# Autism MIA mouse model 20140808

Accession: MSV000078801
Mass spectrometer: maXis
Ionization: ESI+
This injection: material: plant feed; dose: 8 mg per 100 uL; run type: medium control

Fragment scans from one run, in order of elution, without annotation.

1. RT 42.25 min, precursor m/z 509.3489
- 129.988,336
- 188.102,549
- 202.122,459
- 204.107,401
- 213.115,450
- 216.141,999
- 220.138,393
- 227.088,393
- 234.152,679
- 235.049,328
- 254.251,369
- 282.274,377
- 300.249,360
- 325.213,360
- 369.258,328
- 369.335,426
- 371.159,467
- 380.282,549
- 413.289,385
- 439.152,434
- 441.183,410
- 446.278,328
- 469.359,500
- 495.183,328
- 506.265,377
- 507.335,369
- 507.801,410
- 509.351,532

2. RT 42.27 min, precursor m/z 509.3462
- 129.986,290
- 137.059,378
- 145.021,331
- 149.024,277
- 189.125,283
- 202.123,999
- 202.174,324
- 216.113,277
- 216.140,290
- 217.145,351
- 218.124,304
- 218.156,364
- 234.150,439
- 275.163,310
- 281.299,324
- 282.275,324
- 315.248,310
- 324.228,290
- 349.358,290
- 371.165,790
- 371.225,283
- 439.280,283
- 443.199,338
- 446.168,310
- 469.462,283
- 494.364,452
- 499.841,297
- 509.352,479

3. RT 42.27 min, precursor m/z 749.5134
- 159.140,602
- 184.072,970
- 195.001,558
- 205.143,661
- 226.953,646
- 265.139,808
- 300.283,588
- 321.159,676
- 339.248,558
- 364.928,705
- 371.172,691
- 373.920,735
- 393.201,632
- 397.281,676
- 422.269,838
- 429.295,691
- 430.916,588
- 475.306,779
- 477.338,544
- 521.954,632
- 538.408,544
- 611.482,632
- 685.444,999
- 718.989,705
- 732.238,970
- 745.581,558
- 745.853,705
- 746.179,764

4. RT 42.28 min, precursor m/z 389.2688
- 105.075,65
- 150.041,96
- 204.092,65
- 235.134,77
- 261.200,68
- 275.901,46
- 298.958,91
- 307.258,41
- 313.724,80
- 322.182,55
- 325.216,80
- 329.246,999
- 329.383,41
- 329.976,44
- 330.248,255
- 331.241,55
- 332.263,67
- 338.078,43
- 349.157,56
- 367.422,60
- 387.248,62
- 387.289,118

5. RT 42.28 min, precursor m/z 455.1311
- 121.012,493
- 128.144,534
- 130.158,684
- 135.069,438
- 138.989,493
- 156.134,657
- 173.135,534
- 187.030,807
- 228.153,561
- 232.042,807
- 251.090,506
- 274.759,588
- 287.029,438
- 303.234,506
- 352.103,547
- 371.160,657
- 384.291,602
- 385.174,684
- 386.196,506
- 395.436,671
- 396.164,739
- 413.284,506
- 435.259,547
- 435.324,739
- 436.981,547
- 452.288,999
- 453.250,807
- 453.295,821

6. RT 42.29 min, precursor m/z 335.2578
- 95.084,225
- 107.083,230
- 123.111,204
- 126.108,288
- 129.989,225
- 153.129,235
- 170.078,230
- 192.880,230
- 198.183,183
- 207.181,204
- 220.140,225
- 223.101,204
- 224.774,235
- 249.206,209
- 253.985,173
- 265.966,183
- 299.276,214
- 317.287,335
- 318.283,350
- 324.152,272
- 332.325,314
- 333.090,173
- 333.166,225
- 333.191,230
- 333.228,204
- 333.253,256
- 333.328,167
- 335.254,999

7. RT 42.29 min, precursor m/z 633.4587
- 106.900,225
- 158.964,179
- 187.095,187
- 216.131,179
- 226.951,578
- 233.177,179
- 265.103,187
- 265.956,191
- 270.834,285
- 299.071,196
- 313.195,174
- 341.210,179
- 355.162,187
- 360.255,179
- 362.934,221
- 364.921,174
- 377.061,174
- 457.120,174
- 499.364,174
- 503.543,170
- 513.022,268
- 539.336,221
- 543.501,183
- 630.436,306
- 630.508,174
- 631.438,527
- 631.544,298
- 633.453,999

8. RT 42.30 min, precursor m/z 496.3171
- 116.052,222
- 153.003,192
- 156.146,257
- 158.961,277
- 172.115,469
- 198.971,175
- 201.123,181
- 216.134,188
- 226.952,192
- 231.058,188
- 234.157,301
- 239.112,253
- 286.029,202
- 352.108,322
- 372.253,175
- 395.253,188
- 438.296,175
- 455.128,934
- 456.127,263
- 457.131,253
- 458.119,342
- 466.784,246
- 480.342,236
- 493.218,175
- 493.286,277
- 494.271,236
- 494.483,185
- 496.312,999

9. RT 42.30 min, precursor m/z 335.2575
- 123.114,227
- 127.110,197
- 135.118,242
- 136.108,187
- 161.128,187
- 173.127,192
- 184.168,212
- 192.993,202
- 219.170,182
- 238.221,333
- 240.273,166
- 241.271,172
- 247.210,303
- 264.246,177
- 266.985,293
- 278.245,338
- 279.930,217
- 295.193,207
- 307.125,197
- 317.286,999
- 318.288,166
- 326.872,242
- 333.157,177
- 333.203,202
- 333.253,166
- 333.335,252
- 333.391,207
- 335.255,515

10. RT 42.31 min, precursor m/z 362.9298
- 79.961,257
- 108.045,564
- 109.151,287
- 120.066,366
- 126.059,485
- 138.062,475
- 158.964,722
- 226.950,999
- 227.040,247
- 227.130,198
- 264.294,198
- 273.804,376
- 274.271,426
- 277.121,316
- 294.927,415
- 300.887,356
- 315.191,415
- 345.198,386
- 346.971,327
- 351.244,415
- 358.698,208
- 360.251,336
- 360.331,267
- 361.159,376
- 361.238,287
- 361.274,752
- 361.327,366
- 361.367,485

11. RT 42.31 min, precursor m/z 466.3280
- 91.876,315
- 123.066,481
- 129.051,278
- 129.998,353
- 134.999,300
- 198.088,330
- 198.965,330
- 199.097,466
- 204.104,270
- 205.114,390
- 216.134,390
- 218.150,398
- 224.112,330
- 268.171,781
- 337.230,330
- 340.193,315
- 355.233,300
- 396.239,285
- 400.251,315
- 404.292,353
- 426.164,293
- 432.267,315
- 446.357,293
- 463.274,939
- 463.341,383
- 464.300,300
- 464.357,330
- 466.328,999

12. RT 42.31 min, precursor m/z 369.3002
- 96.919,231
- 109.099,250
- 111.043,183
- 132.098,183
- 141.086,231
- 143.137,219
- 199.136,177
- 202.134,299
- 206.095,268
- 213.190,231
- 305.089,225
- 311.778,311
- 319.126,158
- 319.225,219
- 320.114,225
- 325.320,79
- 329.239,238
- 349.197,165
- 364.017,177
- 365.887,158
- 367.109,268
- 367.140,177
- 367.181,165
- 367.220,244
- 367.285,390
- 369.295,999

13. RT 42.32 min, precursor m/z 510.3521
- 52.024,590
- 148.067,488
- 156.091,602
- 202.124,999
- 215.062,556
- 216.141,988
- 217.146,863
- 218.150,886
- 234.148,545
- 255.166,443
- 277.181,488
- 279.112,477
- 282.274,488
- 291.266,500
- 295.234,545
- 339.157,500
- 371.165,999
- 372.172,545
- 408.261,522
- 412.274,477
- 424.261,828
- 494.559,488
- 496.341,636
- 498.358,568
- 507.378,431
- 507.800,602
- 508.328,568
- 510.348,954

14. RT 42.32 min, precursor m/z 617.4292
- 192.115,369
- 211.200,277
- 213.106,277
- 243.161,561
- 247.141,300
- 249.111,292
- 286.231,315
- 301.221,277
- 307.153,330
- 317.235,430
- 339.172,307
- 385.320,338
- 407.277,300
- 467.300,377
- 478.167,284
- 487.270,300
- 502.713,300
- 518.854,377
- 541.245,292
- 549.345,284
- 572.444,561
- 572.858,307
- 613.474,361
- 615.372,430
- 615.450,999
- 615.534,292
- 615.757,384
- 617.421,915

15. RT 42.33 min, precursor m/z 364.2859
- 82.028,172
- 108.045,579
- 109.099,181
- 110.067,195
- 111.096,221
- 126.054,429
- 126.969,168
- 139.088,203
- 143.090,208
- 158.964,999
- 163.074,186
- 165.061,265
- 181.142,164
- 196.967,172
- 201.114,190
- 214.130,195
- 226.949,530
- 228.126,195
- 242.154,159
- 264.278,195
- 271.070,195
- 308.228,177
- 320.236,203
- 344.343,164
- 350.258,159
- 362.235,349
- 362.282,292
- 364.282,650

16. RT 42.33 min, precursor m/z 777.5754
- 116.054,382
- 158.098,355
- 175.143,315
- 184.071,892
- 198.990,288
- 200.979,315
- 210.020,329
- 266.969,315
- 285.165,275
- 287.006,322
- 304.156,282
- 311.298,295
- 357.204,268
- 362.930,322
- 380.297,382
- 387.687,295
- 390.279,315
- 600.392,375
- 643.103,550
- 649.518,342
- 670.626,342
- 686.777,309
- 774.587,302
- 775.079,329
- 775.543,442
- 775.580,436
- 775.652,422
- 777.568,999

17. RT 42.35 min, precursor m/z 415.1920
- 116.052,352
- 117.046,132
- 134.102,164
- 137.052,128
- 172.113,519
- 172.139,236
- 173.127,132
- 177.088,164
- 189.026,152
- 204.090,184
- 210.092,136
- 218.882,168
- 244.083,168
- 317.122,156
- 333.159,144
- 349.183,236
- 352.383,140
- 372.173,136
- 374.236,144
- 378.306,176
- 390.972,172
- 395.420,196
- 398.273,140
- 413.264,396
- 413.273,699
- 413.321,959
- 413.398,260
- 415.190,999

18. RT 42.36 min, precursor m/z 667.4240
- 188.103,214
- 244.068,214
- 284.293,209
- 311.288,285
- 311.316,290
- 322.279,255
- 325.235,204
- 332.227,280
- 335.254,224
- 339.261,204
- 342.724,362
- 379.444,270
- 486.862,209
- 487.828,280
- 511.384,240
- 528.985,219
- 529.195,214
- 569.299,229
- 599.427,999
- 600.428,398
- 621.414,438
- 623.432,214
- 646.485,219
- 665.235,214
- 665.429,418
- 665.499,449
- 665.563,250
- 667.417,489

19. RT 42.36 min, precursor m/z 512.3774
- 123.122,270
- 128.144,258
- 155.067,281
- 160.048,241
- 175.077,270
- 187.114,253
- 188.105,270
- 202.125,999
- 203.125,281
- 204.125,327
- 217.145,425
- 218.151,505
- 220.161,276
- 230.147,253
- 232.161,287
- 233.119,247
- 233.174,299
- 235.123,436
- 242.247,258
- 301.236,299
- 379.286,247
- 387.264,258
- 448.286,310
- 451.300,299
- 509.340,264
- 510.350,522
- 510.842,683
- 512.377,712

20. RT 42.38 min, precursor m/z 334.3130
- 92.059,274
- 95.083,203
- 109.101,233
- 123.112,203
- 133.093,238
- 137.144,279
- 151.113,243
- 156.181,243
- 163.150,274
- 164.096,249
- 165.132,213
- 187.144,233
- 189.169,218
- 198.197,259
- 206.161,218
- 207.176,259
- 209.159,218
- 243.804,249
- 249.184,223
- 275.301,223
- 278.219,238
- 292.293,208
- 315.280,233
- 317.286,796
- 324.060,208
- 332.209,243
- 332.328,999
- 334.313,720

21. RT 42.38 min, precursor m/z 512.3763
- 102.939,262
- 110.914,299
- 139.114,280
- 146.099,280
- 158.098,378
- 174.110,299
- 188.115,311
- 201.137,311
- 202.122,999
- 203.129,305
- 204.147,262
- 206.155,347
- 215.135,262
- 218.154,274
- 231.095,372
- 253.156,262
- 254.249,286
- 313.217,335
- 368.227,268
- 379.340,268
- 393.126,329
- 413.285,408
- 446.997,262
- 455.327,286
- 509.350,439
- 510.345,457
- 510.845,560
- 512.371,609

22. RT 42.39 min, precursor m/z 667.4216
- 136.116,306
- 186.120,269
- 215.065,262
- 258.152,337
- 283.264,250
- 293.205,306
- 320.678,368
- 325.203,406
- 334.310,306
- 335.159,244
- 363.207,269
- 371.222,244
- 378.906,293
- 439.264,269
- 462.173,350
- 496.029,325
- 505.331,244
- 599.429,999
- 600.433,861
- 603.482,244
- 608.397,275
- 621.414,412
- 645.631,306
- 664.525,244
- 665.393,381
- 665.446,431
- 665.503,387
- 665.579,312

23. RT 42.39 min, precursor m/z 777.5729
- 104.105,221
- 125.018,181
- 163.150,253
- 164.010,212
- 184.074,764
- 226.050,176
- 226.950,249
- 237.115,194
- 264.159,221
- 326.211,176
- 340.287,176
- 355.178,217
- 408.122,267
- 428.216,181
- 441.129,208
- 558.258,212
- 575.404,181
- 595.505,226
- 647.558,294
- 718.466,194
- 718.530,217
- 729.453,226
- 747.522,181
- 750.842,221
- 757.592,199
- 775.480,276
- 775.740,316
- 777.566,999

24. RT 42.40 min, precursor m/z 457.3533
- 50.057,101
- 91.062,69
- 122.065,71
- 129.150,86
- 147.076,80
- 163.008,86
- 173.119,71
- 189.158,86
- 285.018,75
- 287.151,75
- 288.038,88
- 291.315,80
- 303.276,78
- 329.250,80
- 329.279,73
- 389.133,75
- 389.263,103
- 393.343,84
- 395.152,73
- 404.229,71
- 437.336,73
- 445.325,96
- 454.284,103
- 454.322,82
- 455.126,184
- 455.191,132
- 455.320,122
- 457.351,999

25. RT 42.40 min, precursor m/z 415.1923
- 140.138,95
- 147.091,68
- 160.960,68
- 171.159,66
- 172.121,84
- 206.893,88
- 218.112,111
- 218.159,118
- 259.787,134
- 301.139,100
- 336.154,127
- 337.322,52
- 340.717,61
- 371.166,122
- 372.372,41
- 373.168,177
- 387.205,68
- 389.177,100
- 404.221,70
- 410.464,72
- 412.234,93
- 412.283,134
- 413.275,88
- 413.326,999
- 415.187,786

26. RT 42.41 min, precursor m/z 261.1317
- 245.222,138
- 246.123,160
- 248.162,186
- 261.134,999

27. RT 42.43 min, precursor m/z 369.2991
- 93.931,92
- 110.057,203
- 111.115,111
- 125.018,107
- 132.106,188
- 158.970,149
- 165.828,126
- 173.135,100
- 184.074,184
- 191.096,96
- 217.135,149
- 218.003,142
- 230.146,138
- 232.903,153
- 257.778,96
- 299.205,92
- 301.220,210
- 324.123,176
- 324.324,119
- 333.940,126
- 338.268,188
- 339.183,107
- 347.130,126
- 366.233,149
- 366.443,119
- 367.237,253
- 367.285,214
- 369.298,999

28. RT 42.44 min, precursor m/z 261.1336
- 87.890,651
- 88.019,836
- 112.923,116
- 134.988,953
- 156.129,999
- 192.021,999
- 202.125,860
- 232.112,906

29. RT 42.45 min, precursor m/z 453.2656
- 114.983,571
- 129.051,367
- 187.041,489
- 189.035,438
- 226.151,428
- 230.210,326
- 252.817,398
- 315.954,571
- 327.146,449
- 329.246,428
- 329.781,601
- 339.172,540
- 339.216,398
- 353.246,703
- 354.106,347
- 385.178,388
- 385.215,388
- 394.120,377
- 395.234,326
- 407.254,326
- 418.248,367
- 422.301,479
- 435.264,836
- 450.333,326
- 450.362,418
- 451.215,367
- 451.306,500
- 453.266,999

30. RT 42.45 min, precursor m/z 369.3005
- 95.082,182
- 104.068,161
- 132.099,146
- 161.134,203
- 166.146,99
- 188.100,302
- 189.103,182
- 222.259,73
- 225.879,140
- 230.980,146
- 257.187,265
- 259.278,161
- 283.254,99
- 324.023,239
- 324.338,203
- 325.328,73
- 326.214,239
- 329.091,208
- 329.116,88
- 338.261,239
- 340.845,125
- 365.655,83
- 367.155,140
- 367.239,250
- 367.281,510
- 367.338,161
- 369.298,999

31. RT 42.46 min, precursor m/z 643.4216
- 78.097,255
- 171.016,239
- 277.208,239
- 283.147,222
- 307.153,255
- 307.178,266
- 308.168,272
- 325.220,344
- 358.171,222
- 364.192,216
- 365.265,311
- 471.187,255
- 497.319,300
- 507.141,322
- 527.814,283
- 580.341,228
- 588.159,272
- 599.447,278
- 618.267,228
- 625.320,305
- 639.424,311
- 640.375,261
- 640.436,433
- 640.496,239
- 641.434,222
- 641.478,599
- 641.598,222
- 643.418,999

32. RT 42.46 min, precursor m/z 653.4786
- 116.105,239
- 122.100,270
- 134.999,281
- 147.105,270
- 150.077,213
- 158.967,239
- 178.175,219
- 198.141,245
- 311.298,229
- 314.803,239
- 316.170,260
- 319.148,234
- 351.211,224
- 355.282,291
- 358.197,239
- 373.232,239
- 400.121,291
- 454.975,286
- 471.442,260
- 560.477,224
- 592.426,317
- 606.710,224
- 618.925,286
- 643.040,229
- 643.383,224
- 650.447,416
- 651.453,999
- 653.469,619

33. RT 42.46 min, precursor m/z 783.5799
- 140.075,193
- 158.972,185
- 161.134,170
- 172.121,201
- 173.006,227
- 184.074,363
- 230.153,170
- 233.912,197
- 245.228,201
- 287.012,197
- 306.951,174
- 321.864,178
- 349.283,182
- 454.309,193
- 527.357,250
- 531.361,246
- 611.480,170
- 613.475,208
- 647.558,416
- 746.982,201
- 779.503,220
- 779.547,356
- 780.530,208
- 780.569,246
- 781.088,189
- 781.492,189
- 781.547,390
- 783.575,999

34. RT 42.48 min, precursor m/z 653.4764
- 54.961,464
- 190.089,446
- 201.137,366
- 208.090,490
- 230.935,375
- 259.172,500
- 266.183,482
- 270.984,366
- 276.208,392
- 304.302,392
- 319.155,428
- 335.224,518
- 350.328,375
- 373.197,401
- 383.367,562
- 387.267,392
- 389.250,392
- 391.258,410
- 517.193,392
- 520.314,490
- 532.264,384
- 621.367,767
- 621.446,401
- 628.427,410
- 651.398,598
- 651.466,749
- 651.568,428
- 653.471,999

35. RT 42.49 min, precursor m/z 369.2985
- 105.939,159
- 109.105,152
- 111.890,184
- 132.103,117
- 140.143,120
- 141.103,198
- 149.131,120
- 188.103,148
- 200.880,145
- 201.097,117
- 212.141,166
- 213.150,184
- 218.146,106
- 220.161,141
- 244.263,166
- 258.171,109
- 301.218,141
- 324.330,286
- 329.243,120
- 349.231,194
- 352.319,159
- 366.256,152
- 367.128,152
- 367.163,155
- 367.220,187
- 367.265,240
- 367.290,159
- 369.298,999

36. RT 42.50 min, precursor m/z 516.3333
- 123.075,262
- 158.960,246
- 183.853,272
- 192.049,256
- 201.894,305
- 202.124,406
- 216.142,251
- 217.147,267
- 218.151,299
- 219.153,224
- 241.023,219
- 241.264,278
- 245.026,219
- 279.231,235
- 329.759,208
- 385.957,283
- 419.274,240
- 462.292,219
- 471.252,219
- 473.376,224
- 499.365,262
- 502.314,214
- 512.342,214
- 513.359,240
- 514.346,368
- 514.394,427
- 514.718,214
- 516.329,999

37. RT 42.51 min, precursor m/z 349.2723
- 191.184,429
- 206.166,132
- 282.267,314
- 301.891,330
- 305.142,396
- 308.266,314
- 332.165,264
- 333.166,314
- 337.168,339
- 347.090,272
- 347.167,339
- 347.182,248
- 347.194,305
- 347.253,256
- 347.279,66
- 349.272,999

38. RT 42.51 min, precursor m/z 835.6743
- 146.982,448
- 184.085,360
- 206.058,323
- 215.147,316
- 302.209,507
- 310.316,419
- 335.253,316
- 345.887,323
- 369.178,360
- 370.088,323
- 372.176,323
- 376.447,309
- 400.347,404
- 592.402,330
- 627.605,309
- 652.606,382
- 653.477,485
- 653.597,536
- 655.609,536
- 764.545,330
- 776.634,455
- 831.713,316
- 832.598,360
- 832.676,617
- 833.013,419
- 833.572,566
- 833.662,595
- 835.678,999

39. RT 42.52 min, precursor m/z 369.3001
- 132.103,105
- 157.826,111
- 179.020,111
- 202.162,135
- 218.071,103
- 226.124,105
- 228.134,126
- 232.921,149
- 239.241,120
- 255.070,94
- 265.842,97
- 269.118,97
- 301.214,111
- 303.088,126
- 313.329,111
- 325.335,94
- 329.231,88
- 352.281,97
- 353.829,100
- 360.308,120
- 363.126,94
- 364.705,59
- 366.283,73
- 367.181,79
- 367.242,85
- 367.275,205
- 367.319,164
- 369.299,999

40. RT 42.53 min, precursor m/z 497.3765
- 119.129,321
- 153.007,271
- 154.006,302
- 156.139,561
- 165.101,290
- 184.112,247
- 188.106,253
- 201.108,321
- 226.953,999
- 234.147,253
- 266.157,265
- 268.169,327
- 286.311,247
- 294.947,247
- 308.374,296
- 323.186,314
- 399.150,253
- 440.898,296
- 453.249,500
- 455.137,407
- 457.130,413
- 480.347,604
- 483.939,290
- 494.359,253
- 494.813,364
- 495.258,278
- 495.360,278
- 497.372,715

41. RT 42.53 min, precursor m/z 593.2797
- 107.089,224
- 174.096,278
- 175.946,214
- 253.291,278
- 274.146,253
- 301.218,194
- 308.318,189
- 315.155,184
- 315.191,189
- 355.076,224
- 396.247,234
- 443.303,209
- 461.199,303
- 478.228,249
- 479.242,209
- 486.234,199
- 507.428,219
- 511.316,239
- 525.859,229
- 528.115,259
- 533.251,601
- 533.439,214
- 534.249,477
- 542.810,199
- 590.278,239
- 590.395,224
- 591.423,263
- 593.275,999

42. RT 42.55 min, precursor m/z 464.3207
- 105.069,305
- 160.105,409
- 163.081,257
- 171.104,277
- 171.807,277
- 173.093,291
- 181.099,375
- 188.107,395
- 189.075,264
- 199.108,451
- 216.138,999
- 217.142,312
- 218.144,298
- 234.146,673
- 238.129,277
- 280.116,340
- 311.090,361
- 325.216,354
- 360.312,395
- 388.289,277
- 395.301,361
- 408.293,312
- 447.315,354
- 449.307,326
- 461.345,479
- 461.392,409
- 462.257,312
- 462.788,271

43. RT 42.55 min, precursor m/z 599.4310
- 104.044,414
- 111.081,603
- 136.113,369
- 137.054,531
- 173.095,513
- 184.984,540
- 191.027,477
- 198.998,342
- 223.119,342
- 237.141,477
- 238.107,414
- 245.075,414
- 249.158,414
- 259.120,522
- 263.086,702
- 349.740,351
- 358.374,387
- 460.301,396
- 487.375,486
- 497.389,432
- 498.383,351
- 510.300,378
- 517.378,378
- 517.450,396
- 580.403,414
- 585.388,378
- 597.374,423
- 597.417,999

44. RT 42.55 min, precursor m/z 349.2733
- 78.994,357
- 79.927,303
- 181.176,750
- 212.085,232
- 219.209,518
- 237.108,750
- 293.211,357
- 305.179,982
- 306.271,642
- 317.245,785
- 347.201,714
- 347.254,999
- 347.297,892
- 347.371,571

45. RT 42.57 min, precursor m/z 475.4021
- 116.058,481
- 121.016,872
- 123.997,345
- 137.008,345
- 153.006,309
- 155.022,400
- 171.019,372
- 196.114,309
- 236.154,454
- 261.219,372
- 288.078,354
- 316.266,309
- 326.290,372
- 328.907,463
- 332.934,327
- 336.103,318
- 337.176,372
- 339.146,345
- 367.193,372
- 377.293,318
- 438.288,336
- 455.230,400
- 458.397,390
- 472.338,808
- 472.812,327
- 473.262,409
- 473.343,872
- 475.406,999

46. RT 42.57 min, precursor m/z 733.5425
- 167.106,244
- 191.127,234
- 198.971,234
- 265.146,234
- 282.846,263
- 283.033,234
- 317.207,253
- 325.217,225
- 365.336,258
- 373.270,220
- 383.260,564
- 384.268,540
- 385.911,234
- 423.332,234
- 425.328,225
- 430.916,229
- 431.846,249
- 439.309,229
- 479.213,239
- 557.999,229
- 562.358,325
- 599.436,249
- 662.083,253
- 673.803,220
- 717.757,253
- 731.492,325
- 731.566,411
- 733.539,999

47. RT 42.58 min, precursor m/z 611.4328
- 137.064,302
- 145.100,270
- 147.117,276
- 212.097,270
- 216.134,263
- 249.071,263
- 301.222,361
- 319.234,276
- 333.108,276
- 333.202,552
- 334.206,296
- 363.688,283
- 393.319,270
- 468.811,421
- 489.816,388
- 511.344,270
- 516.177,329
- 537.255,289
- 539.242,361
- 541.459,263
- 596.354,263
- 607.921,283
- 609.079,355
- 609.334,999
- 609.429,486
- 609.614,270
- 609.754,276
- 611.432,664

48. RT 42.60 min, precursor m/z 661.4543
- 145.028,505
- 215.167,474
- 226.959,494
- 227.178,453
- 231.001,505
- 282.184,474
- 291.192,505
- 303.199,679
- 304.163,474
- 308.204,566
- 320.257,433
- 337.969,577
- 345.221,484
- 345.262,608
- 350.176,474
- 379.243,752
- 380.185,474
- 383.239,433
- 383.290,422
- 473.240,536
- 525.307,422
- 585.457,453
- 592.494,453
- 647.492,463
- 658.950,422
- 659.430,433
- 659.473,536
- 661.456,999

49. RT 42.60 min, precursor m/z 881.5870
- 118.120,196
- 129.988,201
- 147.001,228
- 171.102,219
- 204.161,210
- 270.929,265
- 283.018,306
- 325.142,260
- 383.269,192
- 388.745,210
- 422.163,192
- 434.864,246
- 506.565,214
- 519.297,233
- 519.374,333
- 541.306,265
- 616.785,196
- 627.530,251
- 635.463,210
- 671.497,233
- 702.909,192
- 716.490,214
- 726.507,246
- 813.517,516
- 878.562,219
- 878.975,201
- 879.596,365
- 881.582,999

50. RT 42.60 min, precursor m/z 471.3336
- 108.079,211
- 130.067,258
- 137.005,227
- 144.038,211
- 145.098,216
- 153.161,227
- 172.112,391
- 178.114,216
- 189.130,391
- 200.973,263
- 216.138,211
- 217.035,206
- 217.137,407
- 218.166,314
- 234.147,201
- 234.174,227
- 235.158,232
- 306.123,252
- 309.105,227
- 379.297,247
- 405.262,211
- 405.302,211
- 416.769,242
- 429.303,242
- 468.299,221
- 469.070,206
- 469.389,247
- 471.329,999

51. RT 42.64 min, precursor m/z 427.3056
- 123.049,504
- 133.060,195
- 147.122,252
- 149.046,156
- 153.015,226
- 158.965,148
- 166.043,161
- 167.068,165
- 226.947,487
- 249.115,261
- 257.193,230
- 273.067,152
- 291.993,239
- 325.284,191
- 341.197,204
- 352.341,143
- 373.293,191
- 385.240,256
- 387.200,200
- 387.240,191
- 389.211,195
- 406.984,191
- 409.210,161
- 415.246,221
- 416.250,230
- 425.292,182
- 425.316,239
- 427.303,999
